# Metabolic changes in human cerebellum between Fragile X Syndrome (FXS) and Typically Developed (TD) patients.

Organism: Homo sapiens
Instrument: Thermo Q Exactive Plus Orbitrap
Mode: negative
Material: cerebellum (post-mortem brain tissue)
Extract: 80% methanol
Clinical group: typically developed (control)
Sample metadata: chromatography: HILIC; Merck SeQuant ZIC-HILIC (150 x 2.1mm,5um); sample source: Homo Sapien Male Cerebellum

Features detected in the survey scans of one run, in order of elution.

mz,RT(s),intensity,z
116.923,810,3.2e4,-
122.032,810,2.7e4,-
129.055,812,1.7e5,-
91.029,812,9.3e4,-
183.967,812,2.9e4,-
161.082,812,2.8e4,-
151.039,812,2.8e4,-
94.992,813,1.5e5,-
93.008,813,3.5e4,-
123.019,813,2.7e4,-
152.046,813,2.7e4,-
99.007,813,2.6e4,-
132.056,815,2.1e5,-
136.051,815,1.5e5,-
131.035,815,9.6e4,-
121.051,815,7.7e4,-
133.051,815,7.1e4,-
186.078,815,7.1e4,-
118.040,815,6.8e4,-
187.062,815,5.8e4,-
147.067,815,5.7e4,-
189.077,815,5.3e4,-
110.035,815,5.3e4,-
160.051,815,5.0e4,-
216.089,815,4.5e4,-
202.073,815,4.4e4,-
173.046,815,3.8e4,-
166.061,815,3.7e4,-
100.003,815,3.4e4,-
201.077,815,3.3e4,-
144.056,815,3.1e4,-
127.039,815,3.1e4,-
140.045,815,2.9e4,-
210.078,815,2.8e4,-
116.024,815,2.8e4,-
193.072,815,2.8e4,-
135.055,815,2.8e4,-
139.050,815,2.7e4,-
146.035,815,2.6e4,-
133.040,815,2.5e4,-
146.071,815,2.5e4,-
204.089,815,2.3e4,-
150.030,815,2.3e4,-
152.071,815,2.2e4,-
199.062,815,2.2e4,-
150.066,816,8.3e4,-
172.062,816,4.4e4,-
135.030,816,2.7e4,-
178.061,816,2.7e4,-
119.024,816,2.4e4,-
124.039,816,2.4e4,-
174.915,816,2.3e4,-
111.044,818,3.1e4,-
164.863,819,4.3e4,-
182.854,822,3.2e4,-
116.932,822,3.0e4,-
126.030,823,2.5e4,-
116.923,825,2.4e4,-
190.073,826,3.2e4,-
214.073,826,2.9e4,-
255.100,826,2.2e4,-
99.044,828,2.6e4,-
125.060,828,2.4e4,-
107.049,829,2.3e4,-
131.035,831,9.9e4,-
228.089,831,4.6e4,-
241.084,831,2.8e4,-
87.044,832,1.4e5,-
135.894,832,2.8e4,-
141.055,832,2.3e4,-
137.939,832,2.2e4,-
133.065,832,2.2e4,-
120.065,834,1.1e5,-
131.035,834,9.8e4,-
118.950,834,3.3e4,-
210.078,834,2.5e4,-
230.104,834,2.3e4,-
129.055,835,1.6e5,-
147.027,835,2.5e4,-
157.129,835,2.1e4,-
114.055,836,2.1e4,-
74.992,838,4.1e4,-
136.918,838,4.0e4,-
168.102,838,3.3e4,-
152.923,838,3.0e4,-
183.102,838,2.2e4,-
99.044,839,2.2e4,-
157.116,839,2.2e4,-
127.039,839,2.1e4,-
136.050,841,2.1e5,-
91.029,841,1.8e5,-
131.035,841,1.7e5,-
157.051,841,1.3e5,-
130.040,841,1.2e5,-
187.062,841,9.8e4,-
144.056,841,6.4e4,-
198.078,841,6.2e4,-
138.066,841,4.9e4,-
146.071,841,4.7e4,-
225.089,841,4.7e4,-
191.057,841,4.3e4,-
184.062,841,4.3e4,-
174.066,841,3.8e4,-
183.067,841,3.5e4,-
213.089,841,2.9e4,-
212.094,841,2.5e4,-
180.957,841,2.2e4,-
134.035,842,2.2e5,-
115.039,842,2.1e5,-
175.062,842,1.7e5,-
133.051,842,1.7e5,-
120.056,842,1.6e5,-
121.051,842,1.5e5,-
92.024,842,1.5e5,-
159.067,842,1.4e5,-
171.067,842,1.4e5,-
150.066,842,1.4e5,-
186.078,842,1.3e5,-
82.028,842,1.3e5,-
118.040,842,1.3e5,-
124.050,842,1.3e5,-
189.077,842,1.3e5,-
107.024,842,1.2e5,-
105.045,842,1.1e5,-
162.066,842,1.1e5,-
147.067,842,1.1e5,-
108.019,842,1.0e5,-
125.035,842,9.9e4,-
149.046,842,9.9e4,-
202.073,842,9.8e4,-
172.062,842,9.4e4,-
177.077,842,9.3e4,-
137.035,842,8.1e4,-
110.035,842,7.9e4,-
160.051,842,7.9e4,-
173.046,842,7.8e4,-
119.024,842,7.7e4,-
164.046,842,7.1e4,-
201.077,842,7.0e4,-
166.061,842,7.0e4,-
152.045,842,6.8e4,-
188.057,842,6.5e4,-
190.073,842,6.3e4,-
133.040,842,6.3e4,-
146.035,842,6.1e4,-
93.008,842,5.8e4,-
214.073,842,5.8e4,-
139.050,842,5.6e4,-
216.089,842,5.3e4,-
138.030,842,5.2e4,-
228.089,842,5.1e4,-
160.062,842,4.9e4,-
135.055,842,4.6e4,-
135.030,842,4.5e4,-
116.024,842,4.1e4,-
191.093,842,4.0e4,-
140.045,842,3.9e4,-
134.071,842,3.7e4,-
203.093,842,3.6e4,-
241.084,842,3.1e4,-
201.113,842,2.8e4,-
232.084,842,2.7e4,-
116.923,842,2.6e4,-
230.105,842,2.6e4,-
151.062,842,2.5e4,-
229.084,842,2.5e4,-
96.055,842,2.4e4,-
153.030,842,2.4e4,-
243.100,842,2.3e4,-
124.039,842,2.3e4,-
230.068,842,2.2e4,-
269.116,842,2.2e4,-
302.022,842,2.2e4,-
244.084,842,2.2e4,-
231.088,842,2.2e4,-
116.034,842,2.2e4,-
114.933,845,2.1e5,-
94.992,845,1.8e5,-
101.060,845,1.7e5,-
118.008,845,2.8e4,-
116.931,845,2.7e4,-
170.996,845,2.4e4,-
91.029,847,8.9e4,-
96.959,847,2.6e4,-
136.050,848,1.0e5,-
116.923,848,3.0e4,-
192.854,848,3.0e4,-
137.940,848,2.2e4,-
140.965,848,2.1e4,-
131.035,849,6.3e4,-
97.028,849,3.4e4,-
166.061,849,3.3e4,-
174.066,849,2.5e4,-
236.887,849,2.2e4,-
139.075,851,2.3e4,-
150.066,852,6.7e4,-
136.050,855,7.9e4,-
206.163,855,2.9e4,-
116.923,855,2.8e4,-
124.039,855,2.6e4,-
127.039,855,2.3e4,-
144.066,855,2.2e4,-
91.029,858,8.3e4,-
74.989,858,2.3e4,-
134.894,860,1.5e5,-
116.931,860,6.0e4,-
123.019,861,3.1e4,-
101.060,863,1.6e5,-
136.050,863,1.6e5,-
150.066,863,9.6e4,-
175.062,863,9.2e4,-
187.062,863,8.1e4,-
149.046,863,6.3e4,-
202.073,863,5.6e4,-
133.040,863,4.4e4,-
166.061,863,4.3e4,-
93.008,863,4.2e4,-
111.055,863,4.1e4,-
116.024,863,3.8e4,-
134.071,863,3.7e4,-
225.089,863,3.2e4,-
178.061,863,3.1e4,-
151.050,863,2.9e4,-
204.089,863,2.8e4,-
174.078,863,2.8e4,-
162.077,863,2.6e4,-
176.046,863,2.5e4,-
96.055,863,2.4e4,-
126.030,863,2.3e4,-
87.044,864,1.4e5,-
164.046,864,4.2e4,-
173.046,864,3.8e4,-
201.077,864,3.6e4,-
138.030,864,2.8e4,-
179.056,864,2.5e4,-
201.113,864,2.4e4,-
258.857,864,2.1e4,-
213.149,865,3.4e4,-
134.894,867,1.7e5,-
170.996,867,2.3e4,-
96.959,867,2.2e4,-
137.023,867,2.2e4,-
129.055,868,1.6e5,-
116.923,868,2.6e4,-
116.930,870,6.8e4,-
135.894,870,2.4e4,-
172.894,870,2.2e4,-
194.876,871,3.4e4,-
91.029,873,8.2e4,-
173.046,873,3.4e4,-
144.056,873,2.9e4,-
116.931,873,2.6e4,-
83.024,874,1.8e5,-
136.051,874,1.4e5,-
175.062,874,8.0e4,-
131.035,874,7.8e4,-
187.062,874,6.2e4,-
147.067,874,4.8e4,-
172.062,874,4.6e4,-
202.073,874,4.3e4,-
164.046,874,3.8e4,-
198.078,874,3.7e4,-
201.078,874,3.5e4,-
119.024,874,3.3e4,-
123.019,874,3.2e4,-
134.071,874,3.0e4,-
127.050,874,2.9e4,-
184.062,874,2.8e4,-
140.045,874,2.8e4,-
93.008,874,2.8e4,-
197.154,874,2.7e4,-
202.890,876,3.6e4,-
97.028,876,3.6e4,-
220.887,876,2.7e4,-
116.923,876,2.7e4,-
92.928,877,1.9e5,-
120.065,877,1.1e5,-
122.032,877,2.8e4,-
129.055,879,1.8e5,-
115.039,880,2.0e5,-
111.044,880,3.5e4,-
230.851,880,2.9e4,-
90.026,880,2.7e4,-
83.013,880,2.4e4,-
215.906,880,2.3e4,-
174.915,880,2.2e4,-
96.968,881,2.0e5,-
157.086,881,1.6e5,-
91.029,881,6.9e4,-
216.869,881,5.2e4,-
94.992,883,2.0e5,-
183.102,883,2.4e4,-
115.920,883,2.3e4,-
156.066,883,2.2e4,-
196.894,883,2.1e4,-
172.970,884,2.7e4,-
96.968,886,2.1e5,-
148.051,887,1.6e5,-
136.051,887,1.4e5,-
92.024,887,1.2e5,-
131.035,887,1.2e5,-
93.008,887,5.5e4,-
144.056,887,4.4e4,-
214.072,887,3.8e4,-
141.055,887,3.0e4,-
220.147,887,2.9e4,-
116.923,887,2.9e4,-
127.014,887,2.5e4,-
157.116,887,2.5e4,-
108.055,887,2.4e4,-
114.055,887,2.2e4,-
179.057,889,2.9e4,-
200.094,889,2.7e4,-
160.062,889,2.5e4,-
205.073,889,2.4e4,-
101.060,890,1.5e5,-
116.932,890,2.7e4,-
140.964,890,2.5e4,-
125.060,890,2.3e4,-
157.129,890,2.2e4,-
92.928,892,1.8e5,-
133.065,893,2.2e4,-
114.933,895,2.1e5,-
83.024,895,2.1e5,-
134.894,895,1.4e5,-
172.894,895,2.3e4,-
112.050,896,2.3e4,-
110.043,897,2.3e4,-
91.029,899,1.9e5,-
160.051,899,9.1e4,-
202.073,899,8.8e4,-
173.046,899,8.6e4,-
119.024,899,8.0e4,-
172.062,899,7.6e4,-
190.073,899,6.8e4,-
146.035,899,6.5e4,-
133.040,899,6.1e4,-
178.061,899,5.9e4,-
184.062,899,5.5e4,-
188.057,899,5.3e4,-
174.066,899,5.1e4,-
228.089,899,5.1e4,-
214.073,899,5.0e4,-
139.050,899,4.9e4,-
116.024,899,4.8e4,-
120.019,899,4.6e4,-
123.019,899,4.2e4,-
158.046,899,3.8e4,-
193.072,899,3.8e4,-
135.055,899,3.7e4,-
200.057,899,3.7e4,-
165.077,899,3.7e4,-
183.067,899,3.5e4,-
135.019,899,3.4e4,-
166.858,899,3.4e4,-
200.093,899,3.3e4,-
119.060,899,3.3e4,-
255.100,899,3.1e4,-
214.898,899,3.1e4,-
108.044,899,3.0e4,-
162.077,899,3.0e4,-
210.078,899,2.9e4,-
217.073,899,2.9e4,-
229.084,899,2.8e4,-
126.030,899,2.7e4,-
232.084,899,2.6e4,-
136.039,899,2.5e4,-
147.055,899,2.5e4,-
231.089,899,2.3e4,-
164.082,899,2.3e4,-
239.068,899,2.1e4,-
154.061,899,2.1e4,-
101.023,900,9.2e4,-
151.039,900,3.0e4,-
103.998,900,2.5e4,-
137.023,900,2.2e4,-
116.932,903,2.9e4,-
140.965,903,2.6e4,-
127.014,903,2.1e4,-
114.933,905,2.1e5,-
157.086,905,1.5e5,-
190.858,905,5.4e4,-
220.178,905,3.0e4,-
118.950,905,2.8e4,-
135.067,905,2.6e4,-
134.894,906,1.5e5,-
179.057,906,3.3e4,-
137.046,906,3.0e4,-
182.988,906,2.9e4,-
99.007,906,2.7e4,-
184.134,906,2.1e4,-
138.019,908,2.4e4,-
87.019,908,2.2e4,-
101.060,910,1.6e5,-
226.844,910,2.3e4,-
136.051,912,1.9e5,-
91.029,912,1.2e5,-
131.035,912,1.2e5,-
174.078,912,2.8e4,-
212.094,912,2.3e4,-
